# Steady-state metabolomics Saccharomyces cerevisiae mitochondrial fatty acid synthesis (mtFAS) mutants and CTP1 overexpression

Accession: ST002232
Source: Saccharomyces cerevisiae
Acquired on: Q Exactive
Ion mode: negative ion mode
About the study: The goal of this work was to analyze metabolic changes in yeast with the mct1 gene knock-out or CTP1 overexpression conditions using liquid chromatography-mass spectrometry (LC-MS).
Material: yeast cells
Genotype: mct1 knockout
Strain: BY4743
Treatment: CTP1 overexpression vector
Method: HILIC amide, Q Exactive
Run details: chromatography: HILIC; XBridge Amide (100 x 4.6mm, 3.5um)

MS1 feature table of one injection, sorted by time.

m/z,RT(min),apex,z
330.870,11.81,1.0e7,-
174.938,11.81,9.6e6,-
97.960,11.82,3.5e6,-
79.957,11.84,4.2e6,-
97.960,11.86,5.1e6,-
97.960,11.90,6.8e6,-
194.938,11.91,3.0e6,-
161.046,11.93,8.3e6,1
239.077,11.93,4.3e6,-
79.957,11.93,8.9e6,-
97.960,11.95,7.1e6,-
154.062,11.95,3.5e6,-
477.032,12.00,3.9e6,-
612.955,12.00,3.0e6,-
387.114,12.00,2.9e6,-
401.130,12.02,1.2e7,1
341.109,12.02,1.4e7,1
79.957,12.04,1.5e7,-
97.960,12.04,1.0e7,-
263.097,12.06,2.8e6,1
259.839,12.07,4.9e6,-
179.883,12.10,3.0e6,-
582.638,12.11,3.3e6,-
408.759,12.11,8.7e6,-
544.683,12.12,8.1e6,-
680.606,12.12,3.9e6,-
233.883,12.12,4.9e6,-
484.672,12.12,3.3e6,-
97.960,12.13,1.0e7,-
406.772,12.13,3.6e6,-
232.893,12.13,1.1e7,-
508.723,12.13,3.8e6,-
678.609,12.14,5.8e6,-
644.648,12.14,4.7e6,-
79.957,12.14,1.5e7,-
194.937,12.14,5.2e6,-
310.793,12.14,8.6e6,-
542.686,12.15,1.7e7,-
444.718,12.15,1.7e7,1
482.674,12.15,6.5e6,-
580.641,12.15,5.6e6,-
270.839,12.15,1.7e7,-
912.500,12.15,5.3e6,-
194.938,12.16,4.0e6,-
776.577,12.17,1.6e7,-
97.960,12.17,1.1e7,-
914.498,12.17,4.7e6,-
780.571,12.17,3.3e6,-
272.837,12.17,3.0e6,-
79.957,12.18,1.5e7,-
778.574,12.19,1.0e7,-
234.888,12.19,3.8e6,-
370.803,12.20,9.8e6,-
194.934,12.21,4.0e6,-
79.957,12.21,1.9e7,-
96.928,12.22,3.8e6,-
97.960,12.23,1.2e7,-
196.932,12.23,4.1e6,-
97.960,12.24,1.3e7,-
195.927,12.25,4.3e6,-
579.946,12.25,3.6e6,-
715.870,12.25,2.7e6,-
196.923,12.27,1.9e7,-
176.917,12.27,1.3e7,-
606.074,12.27,1.7e7,1
97.960,12.27,1.3e7,-
330.842,12.27,3.4e6,-
445.027,12.30,4.6e6,-
294.083,12.31,1.2e7,1
392.050,12.31,6.6e6,1
671.983,12.31,2.9e6,-
330.851,12.31,2.7e6,-
174.937,12.31,4.0e6,-
700.971,12.31,3.2e6,1
138.971,12.32,6.0e6,-
113.025,12.33,4.2e6,-
116.929,12.33,3.3e6,-
216.909,12.33,6.6e6,-
132.030,12.33,5.8e6,-
341.109,12.34,1.2e7,1
323.028,12.34,1.1e7,1
401.130,12.34,1.0e7,1
133.015,12.35,5.9e6,-
250.093,12.35,4.6e6,1
603.004,12.35,4.1e6,1
179.056,12.36,1.4e7,1
157.026,12.38,3.1e6,-
88.041,12.38,2.8e6,-
78.959,12.39,1.4e7,-
154.062,12.39,5.2e6,-
130.088,12.39,4.0e6,-
557.080,12.40,3.6e6,1
133.014,12.40,6.1e6,1
333.059,12.40,4.2e6,1
236.056,12.42,4.1e6,-
221.067,12.42,3.4e6,1
157.026,12.42,3.0e6,-
272.000,12.42,3.4e6,-
578.010,12.43,4.0e6,1
662.102,12.45,1.4e7,1
435.056,12.45,1.1e7,1
638.031,12.45,6.2e6,1
562.036,12.45,4.4e6,1
196.895,12.46,7.6e6,-
132.030,12.46,1.0e7,-
237.028,12.46,1.0e7,-
782.060,12.46,5.3e6,1
439.086,12.47,1.1e7,1
178.884,12.47,9.2e6,-
232.902,12.49,5.6e6,-
330.879,12.49,3.4e6,-
134.047,12.49,1.4e7,1
113.025,12.50,6.6e6,-
149.046,12.50,3.5e6,-
194.947,12.50,1.2e7,-
158.926,12.50,6.6e6,-
216.919,12.50,6.6e6,-
434.865,12.51,3.0e6,-
112.041,12.51,3.9e6,-
456.847,12.52,3.3e6,-
198.918,12.52,2.0e7,-
336.887,12.52,7.7e6,-
352.861,12.53,4.1e6,-
314.905,12.53,9.6e6,-
356.990,12.53,4.9e6,-
206.039,12.53,4.4e6,-
112.041,12.54,1.2e7,-
400.146,12.55,1.5e7,-
187.025,12.55,1.1e7,1
574.035,12.55,7.4e6,-
125.025,12.55,1.0e7,1
318.876,12.55,4.6e6,-
143.035,12.56,3.3e6,-
132.030,12.56,1.6e7,1
386.130,12.56,1.6e7,1
232.083,12.56,9.1e6,-
600.155,12.56,8.9e6,1
376.101,12.56,8.0e6,-
422.128,12.56,6.3e6,1
482.149,12.56,5.7e6,1
318.059,12.56,5.6e6,1
166.975,12.57,1.2e7,1
178.973,12.57,1.1e7,1
220.083,12.57,1.0e7,1
89.025,12.57,9.5e6,1
520.105,12.57,8.9e6,1
322.114,12.57,8.3e6,1
460.084,12.57,7.2e6,-
160.062,12.57,6.0e6,-
383.131,12.57,5.5e6,1
678.020,12.57,4.3e6,1
131.035,12.57,3.8e6,-
280.104,12.57,6.1e6,1
202.072,12.57,5.9e6,1
130.051,12.57,3.8e6,1
119.035,12.57,2.7e6,-
112.041,12.58,1.5e7,1
536.079,12.58,3.6e6,-
129.020,12.58,2.8e6,-
132.030,12.58,1.5e7,-
141.017,12.58,1.3e7,-
113.025,12.58,7.9e6,-
124.041,12.58,7.1e6,-
70.030,12.58,6.5e6,-
101.025,12.58,5.6e6,-
362.107,12.59,4.5e6,-
580.043,12.59,4.7e6,1
71.014,12.59,4.3e6,-
322.044,12.60,8.5e6,1
117.020,12.61,2.8e6,-
154.999,12.61,4.1e6,1
191.027,12.61,2.7e6,1
275.125,12.62,3.9e6,1
184.986,12.65,1.9e7,-
401.016,12.65,3.2e6,1
289.033,12.67,5.7e6,-
362.051,12.68,1.8e7,1
196.895,12.69,6.8e6,-
112.012,12.73,3.0e6,-
605.073,12.73,2.9e6,-
604.070,12.74,1.5e7,-
356.999,12.77,3.0e6,1
168.991,12.78,3.1e6,-
199.001,12.78,6.2e6,-
519.052,12.79,9.7e6,-
541.034,12.79,4.7e6,1
260.998,12.79,2.9e6,-
378.981,12.79,1.4e7,1
85.030,12.79,9.9e6,-
160.962,12.79,4.3e6,-
120.013,12.79,3.9e6,-
138.980,12.79,2.8e6,-
239.017,12.80,8.4e6,1
87.009,12.81,1.5e7,1
129.020,12.81,1.2e7,1
168.999,12.81,6.5e6,-
217.003,12.81,6.1e6,1
113.025,12.81,3.4e6,-
147.030,12.81,3.5e6,1
448.004,12.82,6.7e6,1
545.982,12.82,3.2e6,1
191.011,12.82,2.7e6,-
191.026,12.83,8.9e6,-
204.991,12.84,2.7e6,-
503.162,12.88,1.6e7,1
368.059,12.88,1.4e7,1
633.127,12.88,7.5e6,-
601.139,12.88,6.7e6,1
587.134,12.88,6.6e6,-
742.069,12.88,3.1e6,1
497.102,12.89,3.4e6,1
620.020,12.89,3.4e6,-
305.570,12.90,8.5e6,-
306.067,12.90,3.0e6,2
402.995,12.91,1.7e7,1
447.063,12.91,8.0e6,1
87.009,12.91,8.0e6,-
306.077,12.91,5.5e6,1
338.049,12.91,4.7e6,1
272.089,12.91,1.0e7,1
613.141,12.91,8.2e6,1
773.198,12.91,3.1e6,-
304.061,12.92,1.0e7,-
254.078,12.92,3.2e6,-
113.025,12.92,3.1e6,-
523.047,12.92,3.3e6,-
649.101,12.92,3.0e6,1
463.037,12.93,3.2e6,1
258.038,12.94,3.8e6,1
112.013,12.94,4.8e6,-
421.075,12.95,4.2e6,1
96.960,12.96,1.7e7,-
87.009,12.99,5.2e6,-
134.048,12.99,9.5e6,1
360.971,12.99,5.9e6,-
420.091,12.99,4.3e6,-
402.011,12.99,9.5e6,1
241.012,13.00,7.6e6,1
505.988,13.01,1.4e7,1
376.945,13.01,5.1e6,-
134.028,13.02,3.1e6,-
439.087,13.04,3.0e6,1
113.025,13.05,3.1e6,-
341.109,13.05,7.6e6,-
87.009,13.06,3.7e6,-
130.088,13.07,3.6e6,-
124.041,13.07,3.4e6,-
482.961,13.08,5.6e6,1
442.017,13.13,1.4e7,-
96.963,13.13,3.5e6,-
124.041,13.15,2.8e6,-
130.088,13.16,3.2e6,-
178.884,13.17,3.5e6,-
196.895,13.17,2.9e6,-
130.088,13.21,3.2e6,-
78.959,13.24,1.6e7,-
682.219,13.25,2.9e6,1
78.959,13.28,1.7e7,-
130.088,13.29,3.2e6,-
124.041,13.30,2.7e6,-
78.959,13.30,1.6e7,-
124.041,13.35,2.7e6,-
335.157,13.36,6.2e6,1
173.105,13.37,5.9e6,1
245.125,13.37,5.9e6,1
130.088,13.40,3.1e6,-
202.120,13.44,3.6e6,-
130.088,13.49,3.0e6,-
78.959,13.53,1.2e7,-
130.088,13.56,3.0e6,-
217.119,13.58,4.2e6,-
145.099,13.58,1.6e7,1
130.088,13.59,3.3e6,-
307.151,13.61,4.0e6,-
78.959,13.62,1.1e7,-
130.088,13.66,3.0e6,-
78.959,13.69,1.1e7,-
78.959,13.71,1.1e7,-
78.959,13.74,1.1e7,-
78.959,13.88,9.8e6,-
78.959,13.99,9.2e6,-
78.959,14.04,9.0e6,-
78.959,14.11,8.6e6,-
78.959,14.21,8.4e6,-
78.959,14.27,8.5e6,-
78.959,14.32,8.4e6,-
78.959,14.54,7.5e6,-
78.959,14.61,7.5e6,-
78.959,14.73,7.0e6,-
78.959,14.80,7.3e6,-
78.959,14.90,6.8e6,-
78.959,14.98,6.8e6,-
96.970,15.02,7.5e6,-
78.959,15.07,6.8e6,-
96.970,15.07,7.4e6,-
96.960,15.07,7.4e6,-
96.960,15.10,7.5e6,-
96.970,15.12,7.1e6,-
96.970,15.15,7.6e6,-
78.959,15.16,7.1e6,-
96.970,15.18,7.9e6,-
96.970,15.21,7.9e6,-
78.959,15.22,6.6e6,-
96.960,15.22,7.0e6,-
78.959,15.24,7.3e6,-
78.959,15.28,7.5e6,-
96.970,15.34,1.0e7,-
308.154,15.36,1.5e7,-
154.062,15.36,4.5e6,-
154.062,15.38,4.3e6,-
469.204,15.39,5.8e6,1
161.046,15.39,2.8e6,-
347.216,15.41,1.4e7,1
101.025,15.41,4.0e6,-
522.331,15.41,3.2e6,-
156.078,15.42,2.0e7,-
131.087,15.42,1.7e7,-
271.081,15.42,4.6e6,1
369.198,15.42,4.3e6,-
521.328,15.42,1.4e7,-
145.106,15.44,3.8e6,-
111.009,15.44,3.5e6,-
445.194,15.44,5.0e6,-
695.440,15.44,4.1e6,1
619.305,15.44,3.9e6,1
173.109,15.45,7.8e6,-
174.102,15.45,4.3e6,-
147.103,15.48,3.6e6,-
111.009,15.48,3.4e6,-
146.096,15.49,7.3e6,-
111.009,15.49,3.6e6,-
145.107,15.52,3.2e6,-
96.970,15.52,1.0e7,-
173.094,15.52,5.7e6,1
145.093,15.56,6.4e6,-
111.009,15.58,7.7e6,-
154.062,15.58,6.9e6,-
316.115,15.58,4.2e6,-
96.970,15.59,9.4e6,-
96.970,15.63,8.5e6,-
134.048,15.63,2.9e6,-
130.088,15.64,3.8e6,-
132.030,15.64,3.0e6,-
145.094,15.65,3.7e6,-
96.970,15.69,8.7e6,-
130.088,15.71,3.3e6,-
78.959,15.74,6.9e6,-
96.960,15.75,4.1e6,-
96.970,15.76,7.9e6,-
96.970,15.81,7.8e6,-
78.959,15.81,6.7e6,-
78.959,15.81,5.7e6,-
194.906,15.82,3.7e6,-
173.009,15.82,3.5e6,1
96.970,15.82,7.9e6,-
75.009,15.86,3.5e6,-
96.970,15.87,8.1e6,-
78.959,15.87,7.0e6,-
96.960,15.88,4.4e6,-
78.959,15.89,5.7e6,-
75.009,15.93,3.4e6,-
78.959,15.95,6.2e6,-
75.009,15.96,2.7e6,-
78.959,15.98,6.9e6,-
78.959,16.02,6.5e6,-
96.970,16.06,7.3e6,-
78.959,16.08,6.1e6,-
111.009,16.09,1.9e7,1
96.960,16.10,4.7e6,-
78.959,16.10,6.0e6,-
75.009,16.12,3.4e6,-
96.970,16.14,6.9e6,-
78.959,16.16,5.7e6,-
78.959,16.23,6.4e6,-
96.960,16.23,4.5e6,-
75.009,16.23,3.6e6,-
78.959,16.24,5.0e6,-
75.009,16.26,3.1e6,-
124.041,16.26,2.9e6,-
78.959,16.27,5.7e6,-
96.960,16.27,4.3e6,-
75.009,16.32,3.8e6,-
78.959,16.33,7.0e6,-
128.036,16.36,8.0e6,-
78.959,16.36,7.2e6,-
75.009,16.37,3.5e6,-
96.960,16.39,4.8e6,-
111.009,16.39,1.2e7,1
75.009,16.41,3.4e6,-
134.048,16.43,3.2e6,-
75.009,16.46,3.8e6,-
75.009,16.51,2.7e6,-
78.959,16.54,6.4e6,-
75.009,16.55,3.5e6,-
75.009,16.60,4.1e6,-
111.009,16.60,1.2e7,1
194.906,16.60,3.2e6,-
78.959,16.61,4.7e6,-
78.959,16.64,5.6e6,-
96.960,16.64,4.3e6,-
